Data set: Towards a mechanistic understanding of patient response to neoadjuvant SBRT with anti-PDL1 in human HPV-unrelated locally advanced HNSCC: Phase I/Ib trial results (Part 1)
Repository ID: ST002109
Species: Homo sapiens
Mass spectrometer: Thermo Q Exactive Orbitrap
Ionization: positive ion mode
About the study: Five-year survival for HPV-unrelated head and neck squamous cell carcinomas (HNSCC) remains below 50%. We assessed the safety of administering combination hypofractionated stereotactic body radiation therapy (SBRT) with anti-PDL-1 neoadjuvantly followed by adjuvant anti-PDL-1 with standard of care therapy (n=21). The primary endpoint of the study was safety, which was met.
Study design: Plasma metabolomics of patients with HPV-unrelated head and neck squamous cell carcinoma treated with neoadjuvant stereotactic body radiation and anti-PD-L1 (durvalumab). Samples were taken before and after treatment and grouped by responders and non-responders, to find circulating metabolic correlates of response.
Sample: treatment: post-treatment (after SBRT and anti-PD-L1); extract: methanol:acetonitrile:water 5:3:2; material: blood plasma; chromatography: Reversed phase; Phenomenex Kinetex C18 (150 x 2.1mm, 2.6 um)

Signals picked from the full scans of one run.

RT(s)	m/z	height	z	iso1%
222	163.061	1.1e5	-	-
222	121.076	9.4e4	-	-
222	113.035	8.8e4	-	-
222	139.061	8.8e4	-	-
222	139.050	6.9e4	-	-
222	152.045	4.4e4	-	-
222	100.053	4.2e4	-	-
222	125.084	3.9e4	-	-
222	161.078	3.8e4	-	-
222	243.099	3.6e4	-	-
222	109.051	3.4e4	-	-
222	231.135	3.2e4	-	-
222	236.114	2.5e4	-	-
222	118.040	2.1e4	-	-
222	593.157	8.4e4	-	-
222	179.056	4.3e4	-	-
222	164.093	3.8e4	-	-
222	144.102	3.3e4	-	-
222	521.136	3.0e4	-	-
222	127.062	2.4e4	-	-
222	611.167	2.4e4	-	-
222	164.057	2.3e4	-	-
222	87.045	2.2e4	-	-
223	271.226	1.6e4	-	-
223	264.090	2.2e4	-	-
223	175.094	1.8e4	-	-
223	111.067	5.4e4	-	-
223	201.096	2.4e4	-	-
223	99.044	2.4e4	-	-
223	156.065	1.5e4	-	-
223	172.956	1.4e4	-	-
224	141.079	9.1e4	-	-
224	129.055	2.2e4	-	-
224	98.035	2.0e4	-	-
224	142.089	1.8e4	-	-
224	205.017	2.0e4	-	-
224	89.507	2.4e4	-	-
224	110.522	2.2e4	-	-
224	137.107	2.0e4	-	-
225	338.341	5.1e4	-	-
225	173.079	2.6e4	-	-
225	281.165	1.7e4	-	-
226	80.949	1.8e5	-	-
226	82.946	6.8e4	-	-
226	89.069	2.7e5	-	-
226	226.951	2.0e5	-	-
226	158.964	1.3e5	-	-
226	804.551	1.3e5	1	55
226	146.118	1.1e5	-	-
226	216.923	9.7e4	-	-
226	725.556	6.7e4	1	34
226	122.097	4.9e4	-	-
226	132.003	4.7e4	-	-
226	770.566	3.7e4	1	69
226	217.105	3.6e4	-	-
226	848.538	3.6e4	-	-
226	108.081	3.5e4	-	-
226	830.565	3.5e4	1	54
226	850.553	3.5e4	-	-
226	150.128	3.3e4	-	-
226	828.551	3.1e4	1	57
226	135.003	3.0e4	-	-
226	801.619	2.3e4	-	-
226	795.571	2.0e4	-	-
226	88.068	1.9e4	-	-
226	824.555	1.4e4	-	-
226	107.967	9.5e3	-	-
227	796.582	5.4e4	1	50
227	389.973	4.1e4	-	-
227	796.525	3.9e4	-	-
227	140.068	3.0e4	-	-
227	798.539	2.9e4	-	-
227	500.274	1.9e4	-	-
227	194.118	1.9e4	-	-
227	794.565	1.7e4	-	-
227	130.159	1.3e5	-	-
227	103.956	1.1e5	-	-
227	88.113	8.7e4	-	-
227	227.154	7.4e4	-	-
227	173.067	7.0e4	-	-
227	113.518	6.2e4	-	-
227	105.954	5.8e4	-	-
227	100.113	4.2e4	-	-
227	194.154	2.7e4	-	-
227	213.142	2.6e4	-	-
228	399.770	2.1e5	2	40
228	411.769	9.8e4	-	-
228	411.263	8.9e4	-	-
228	224.988	2.1e5	-	-
228	111.541	2.1e5	-	-
228	354.932	2.0e5	1	25
228	124.544	2.0e5	-	-
228	102.533	1.7e5	-	-
228	182.962	1.5e5	-	-
228	221.994	1.3e5	-	-
228	123.046	1.2e5	-	-
228	192.062	9.6e4	-	-
228	115.558	9.1e4	-	-
228	185.023	8.4e4	-	-
228	202.509	8.0e4	-	-
